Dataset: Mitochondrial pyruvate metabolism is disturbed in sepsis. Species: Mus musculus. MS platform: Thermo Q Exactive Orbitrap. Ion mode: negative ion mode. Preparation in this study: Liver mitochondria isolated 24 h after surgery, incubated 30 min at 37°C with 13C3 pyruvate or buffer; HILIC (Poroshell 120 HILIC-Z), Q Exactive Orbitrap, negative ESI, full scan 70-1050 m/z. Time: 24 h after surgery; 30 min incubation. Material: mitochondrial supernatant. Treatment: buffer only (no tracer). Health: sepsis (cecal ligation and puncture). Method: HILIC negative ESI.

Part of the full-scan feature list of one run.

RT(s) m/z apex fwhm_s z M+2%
47 235.973 1.8e8 2 1 2
47 234.975 1.2e8 3 - -
47 236.971 4.7e7 3 1 14
53 236.971 1.5e7 40 - -
54 235.973 4.9e7 2 - -
56 235.973 4.7e7 37 - -
56 116.928 2.7e7 4 - -
59 116.928 2.1e7 3 - -
63 141.017 2.6e7 4 1 1
63 116.929 2.0e7 4 - -
65 180.088 1.3e7 8 1 1
65 141.017 2.4e7 4 - -
68 116.928 1.6e7 4 - -
70 141.017 1.4e7 11 - -
81 116.928 2.1e7 4 - -
81 158.939 1.2e7 15 - -
82 141.017 1.3e7 15 - -
86 116.928 1.6e7 11 - -
96 75.916 1.6e7 3 - -
97 401.128 4.8e8 7 1 3
97 683.224 4.4e8 5 1 8
97 341.107 3.1e8 7 1 2
97 387.112 3.0e7 6 1 2
97 743.244 2.9e7 4 1 7
97 1025.334 1.7e7 5 1 16
97 377.084 1.2e7 6 1 31
97 75.916 1.8e7 4 - -
97 75.916 1.8e7 2 - -
99 212.074 1.5e7 2 - -
99 404.103 1.1e7 15 1 4
100 212.074 1.7e7 10 - -
102 550.180 8.0e7 9 1 4
103 473.059 2.2e7 9 1 5
106 115.921 1.9e7 6 - -
107 115.921 1.9e7 12 - -
109 208.064 9.0e7 14 1 4
110 235.973 2.0e7 7 - -
111 234.975 1.5e7 5 - -
117 235.973 3.3e7 8 - -
121 235.973 3.5e7 111 1 -
261 141.017 1.2e7 56 - -
282 141.017 1.4e7 5 - -
282 116.928 1.2e7 5 - -
288 116.928 1.2e7 18 - -
296 208.064 1.9e8 13 1 4
303 208.064 1.7e8 26 - -
314 116.928 1.2e7 5 - -
316 116.928 1.2e7 3 - -
320 141.017 1.4e7 8 - -
322 116.928 1.3e7 7 - -
353 116.928 1.5e7 39 - -
354 116.929 1.3e7 4 - -
355 212.075 1.9e7 326 - -
365 116.928 1.4e7 8 - -
369 141.017 1.6e7 24 - -
373 116.928 1.4e7 3 - -
374 141.017 1.7e7 8 - -
380 235.973 2.4e7 30 - -
381 141.017 1.6e7 3 - -
389 141.017 1.7e7 4 - -
389 116.928 1.7e7 11 - -
391 141.017 1.9e7 5 - -
395 141.017 1.8e7 3 - -
399 157.091 1.4e7 8 - -
402 141.017 2.0e7 8 - -
410 235.973 2.5e7 24 - -
422 116.928 2.2e7 10 - -
441 141.017 2.6e7 36 - -
445 141.017 2.7e7 6 - -
454 116.929 2.3e7 4 - -
457 116.928 2.4e7 5 - -
466 141.017 2.9e7 3 - -
474 116.928 3.0e7 10 - -
475 141.017 3.2e7 2 - -
480 155.002 1.2e7 12 - -
487 116.928 2.8e7 2 - -
489 155.002 1.3e7 11 - -
494 141.017 3.8e7 2 - -
496 155.002 1.3e7 5 - -
498 155.002 1.4e7 5 - -
499 141.017 4.1e7 8 - -
501 236.971 1.8e7 131 - -
501 115.921 1.2e7 45 - -
502 116.929 3.6e7 2 - -
504 155.002 1.3e7 8 - -
505 141.017 4.1e7 7 - -
510 116.929 3.2e7 2 - -
510 141.017 4.1e7 3 - -
513 116.928 3.6e7 4 - -
516 141.017 4.1e7 9 - -
516 155.002 1.3e7 8 - -
518 116.928 3.9e7 6 - -
519 235.973 3.5e7 103 - -
519 236.971 2.0e7 18 - -
520 234.975 5.3e7 148 - -
520 115.921 1.4e7 18 - -
520 155.002 1.3e7 4 - -
523 103.040 1.5e7 54 - -
526 234.975 5.5e7 21 1 39
526 235.973 3.7e7 8 1 4
526 103.040 1.6e7 12 - -
526 115.921 1.4e7 14 - -
536 116.928 2.5e7 2 - -
540 155.002 1.3e7 9 - -
540 89.024 1.6e7 19 1 -
542 115.921 1.5e7 5 - -
544 87.009 1.3e7 12 - -
548 87.009 1.4e7 3 - -
550 103.040 2.3e7 5 - -
551 87.009 1.6e7 7 - -
552 155.002 1.3e7 12 - -
553 116.928 3.6e7 5 - -
553 103.040 2.3e7 6 - -
555 116.928 3.6e7 5 - -
555 115.921 1.7e7 3 - -
556 141.017 4.2e7 3 - -
559 116.928 3.6e7 3 - -
562 141.017 4.2e7 8 - -
562 116.928 3.7e7 2 - -
562 115.921 1.8e7 8 - -
562 155.002 1.4e7 3 - -
567 116.928 3.8e7 7 - -
567 155.002 1.3e7 4 - -
569 116.928 3.5e7 2 - -
570 115.921 1.9e7 6 - -
573 116.928 3.8e7 5 - -
573 155.002 1.3e7 27 - -
573 141.017 4.0e7 6 - -
573 115.921 2.1e7 6 - -
576 141.017 4.1e7 6 - -
578 116.928 3.7e7 6 - -
582 103.040 2.5e7 6 - -
582 115.921 2.1e7 2 - -
583 103.040 2.4e7 2 - -
590 116.928 3.8e7 3 - -
590 103.040 2.6e7 6 - -
592 141.017 3.9e7 6 - -
594 103.040 2.7e7 2 - -
596 87.009 2.8e7 5 - -
598 155.002 1.2e7 5 - -
599 116.928 3.9e7 4 - -
599 115.921 2.5e7 17 - -
601 141.017 3.7e7 3 - -
602 87.009 3.3e7 3 - -
602 155.002 1.2e7 5 - -
604 87.009 3.3e7 21 - -
604 103.040 2.9e7 23 - -
605 141.017 3.6e7 2 - -
606 116.928 3.4e7 5 - -
607 155.002 1.2e7 3 - -
607 116.928 3.6e7 11 - -
609 141.017 3.7e7 2 - -
613 141.017 3.7e7 2 - -
613 155.002 1.2e7 6 - -
616 155.002 1.2e7 3 - -
616 130.944 1.2e7 42 1 -
617 115.921 2.8e7 38 - -
617 116.928 3.5e7 9 - -
618 141.017 3.7e7 5 - -
624 141.017 3.8e7 6 - -
624 116.928 3.7e7 2 - -
625 141.017 3.2e7 2 - -
627 141.017 3.4e7 3 - -
629 116.928 3.1e7 3 - -
630 87.009 3.5e7 4 - -
630 116.928 3.2e7 8 - -
632 87.009 3.7e7 2 - -
634 103.040 3.0e7 17 - -
637 103.040 2.6e7 3 - -
637 116.928 2.8e7 2 - -
639 103.040 2.8e7 5 - -
641 116.928 2.9e7 6 - -
641 103.040 2.8e7 3 - -
641 130.944 1.2e7 30 - -
641 87.009 4.0e7 3 - -
641 115.921 2.7e7 7 - -
643 87.009 4.2e7 2 - -
644 103.040 2.7e7 14 - -
645 103.040 2.6e7 2 - -
646 115.921 2.5e7 5 - -
646 87.009 4.1e7 3 - -
647 116.928 2.9e7 11 - -
652 87.009 4.6e7 4 - -
656 101.024 1.3e7 5 - -
657 130.944 1.2e7 11 - -
658 141.017 2.8e7 3 - -
658 103.040 2.3e7 14 - -
659 87.009 4.6e7 5 1 -
661 141.017 3.0e7 13 - -
661 116.928 2.6e7 7 - -
663 101.024 1.3e7 4 - -
664 115.921 2.7e7 12 - -
664 116.928 2.4e7 5 - -
665 87.009 4.7e7 6 - -
667 116.928 2.4e7 3 - -
670 115.921 2.3e7 2 - -
670 87.009 4.5e7 4 - -
670 141.017 2.8e7 3 - -
670 116.928 2.4e7 4 - -
670 103.040 2.2e7 2 - -
